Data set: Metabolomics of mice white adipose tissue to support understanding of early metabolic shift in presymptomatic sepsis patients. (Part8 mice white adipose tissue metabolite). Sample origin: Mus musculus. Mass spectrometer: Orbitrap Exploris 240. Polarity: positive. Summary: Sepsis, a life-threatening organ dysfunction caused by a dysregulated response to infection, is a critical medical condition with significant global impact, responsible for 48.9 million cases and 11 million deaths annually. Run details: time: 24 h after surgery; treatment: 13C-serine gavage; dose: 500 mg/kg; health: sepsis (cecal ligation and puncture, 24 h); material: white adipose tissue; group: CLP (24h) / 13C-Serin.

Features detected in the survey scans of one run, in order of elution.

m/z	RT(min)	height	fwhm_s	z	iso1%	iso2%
860.068	7.81	3.9e5	6	-	-	-
931.576	7.81	3.3e5	5	-	-	-
217.143	7.81	3.0e5	5	-	-	-
859.532	7.81	2.7e5	4	-	-	-
798.422	7.82	8.1e5	3	-	-	-
219.138	7.82	8.0e5	4	-	-	-
798.281	7.82	7.9e5	3	-	-	-
346.222	7.82	7.4e5	3	-	-	-
798.567	7.82	7.1e5	5	-	-	-
859.609	7.82	5.8e5	6	-	-	-
191.164	7.82	4.9e5	3	-	-	-
931.492	7.82	4.7e5	5	-	-	-
175.112	7.82	3.9e5	8	-	-	-
111.092	7.82	2.8e5	70	-	-	-
802.273	7.82	2.6e5	4	-	-	-
289.141	7.83	7.0e5	7	-	-	-
264.056	7.83	6.2e5	3	-	-	-
215.164	7.83	4.3e5	5	-	-	-
239.059	7.83	4.2e5	3	-	-	-
269.174	7.83	2.1e5	24	-	-	-
170.154	7.84	8.9e5	3	-	-	-
240.196	7.84	6.0e5	3	-	-	-
241.141	7.84	4.7e5	3	-	-	-
201.149	7.84	4.4e5	3	-	-	-
183.138	7.84	2.9e5	9	-	-	-
200.165	7.84	1.5e5	3	-	-	-
173.117	7.84	1.3e5	3	-	-	-
442.338	7.85	7.0e5	5	-	-	-
353.232	7.85	6.5e5	6	-	-	-
237.157	7.85	6.2e5	3	-	-	-
308.170	7.85	5.3e5	3	-	-	-
237.147	7.85	4.1e5	7	-	-	-
137.132	7.85	3.8e5	3	-	-	-
197.154	7.85	3.3e5	16	-	-	-
99.044	7.85	1.9e5	6	-	-	-
278.888	7.85	1.6e5	57	-	-	-
317.243	7.86	6.9e5	3	-	-	-
81.070	7.86	5.3e5	4	-	-	-
102.091	7.86	3.3e5	5	-	-	-
185.154	7.86	2.3e5	6	-	-	-
